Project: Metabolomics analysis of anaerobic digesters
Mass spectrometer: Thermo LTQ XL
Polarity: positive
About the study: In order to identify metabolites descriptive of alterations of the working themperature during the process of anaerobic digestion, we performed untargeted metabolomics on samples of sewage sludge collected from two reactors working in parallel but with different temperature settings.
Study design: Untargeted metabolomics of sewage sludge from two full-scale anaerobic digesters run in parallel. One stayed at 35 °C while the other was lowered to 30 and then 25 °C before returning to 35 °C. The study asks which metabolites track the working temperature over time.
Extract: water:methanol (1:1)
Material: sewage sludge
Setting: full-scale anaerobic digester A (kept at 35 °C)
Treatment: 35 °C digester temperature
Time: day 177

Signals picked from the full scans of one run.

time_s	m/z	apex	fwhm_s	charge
71	122.096	9.3e3	16	-
71	71.037	8.2e3	22	-
72	234.040	1.1e4	46	-
72	81.044	8.7e3	14	-
73	217.104	3.0e4	37	-
74	502.372	3.8e4	96	-
76	177.043	1.5e5	26	-
76	215.175	2.9e4	16	-
76	88.063	1.5e4	8	-
77	721.054	1.3e4	26	-
77	285.032	8.6e3	23	-
77	152.099	7.5e3	12	-
79	74.096	5.8e4	53	-
79	279.158	1.2e4	32	-
80	195.122	3.1e5	29	-
80	168.122	4.1e4	26	-
81	212.149	4.5e4	36	-
81	709.072	9.2e4	67	-
81	133.085	1.3e4	15	-
81	380.336	7.8e3	5	-
81	256.263	7.3e3	31	-
82	179.040	1.3e5	31	-
82	175.096	4.4e4	32	-
82	342.044	2.7e4	66	-
82	394.352	1.3e4	30	-
82	122.096	1.2e4	11	-
82	512.414	8.2e3	13	-
82	105.042	7.6e3	51	-
83	196.125	1.6e4	31	-
84	151.096	8.3e4	28	-
84	83.060	5.8e4	36	-
84	88.063	1.4e4	24	-
85	289.040	1.3e4	20	-
85	233.149	1.1e4	30	-
86	177.043	1.6e5	13	-
86	71.037	8.2e3	25	-
89	162.075	1.6e4	20	-
89	283.035	8.8e3	5	-
90	89.059	2.3e4	7	-
90	79.029	8.0e3	5	-
91	721.055	1.4e4	27	-
91	397.294	8.9e3	46	-
91	118.086	7.8e3	12	-
91	165.113	9.2e3	14	-
92	59.060	3.0e5	3	-
92	142.016	2.3e4	36	-
93	285.032	7.9e3	9	-
94	60.044	2.2e5	32	-
94	210.133	2.9e4	29	-
94	482.404	1.6e4	69	-
94	287.116	1.6e4	23	-
94	134.081	1.2e4	8	-
95	59.060	3.2e5	7	-
96	215.089	8.6e3	12	-
97	134.080	1.4e4	16	-
98	64.015	2.3e5	24	-
99	79.989	2.4e5	14	-
99	243.170	1.4e4	26	-
99	547.402	7.6e3	25	-
100	81.987	1.6e4	17	-
101	60.044	2.5e5	6	-
101	82.052	9.5e3	26	-
102	59.060	3.2e5	6	-
102	159.043	3.2e4	36	-
102	79.989	2.9e5	5	1
102	64.015	2.2e5	11	-
104	257.178	7.5e3	36	-
105	83.060	1.8e4	15	-
107	60.044	2.5e5	10	-
107	81.044	1.1e4	12	-
108	79.989	2.8e5	5	-
109	165.113	9.2e3	17	-
111	179.040	1.3e5	16	-
111	340.047	6.3e4	66	-
111	181.037	3.1e4	20	-
111	243.287	1.1e4	24	-
111	194.069	9.8e3	12	-
111	391.283	8.5e3	18	-
112	60.044	2.4e5	9	-
112	306.263	2.1e4	76	-
113	304.299	1.1e4	18	-
113	452.394	9.8e3	59	-
113	408.368	8.1e3	7	-
113	59.060	3.4e5	6	-
113	239.148	8.3e4	56	1
113	242.284	4.4e4	27	-
113	101.071	1.6e4	13	-
113	196.067	1.3e4	12	-
113	415.324	9.3e3	26	-
113	733.995	9.1e3	24	-
114	164.110	1.7e5	32	-
114	719.058	4.0e4	66	-
114	546.398	1.9e4	34	-
114	503.376	1.4e4	22	-
115	713.066	2.3e5	66	1
115	711.069	2.0e5	67	1
115	177.043	1.5e5	22	-
115	717.061	9.8e4	67	-
115	338.050	7.6e4	67	-
115	336.053	5.0e4	17	-
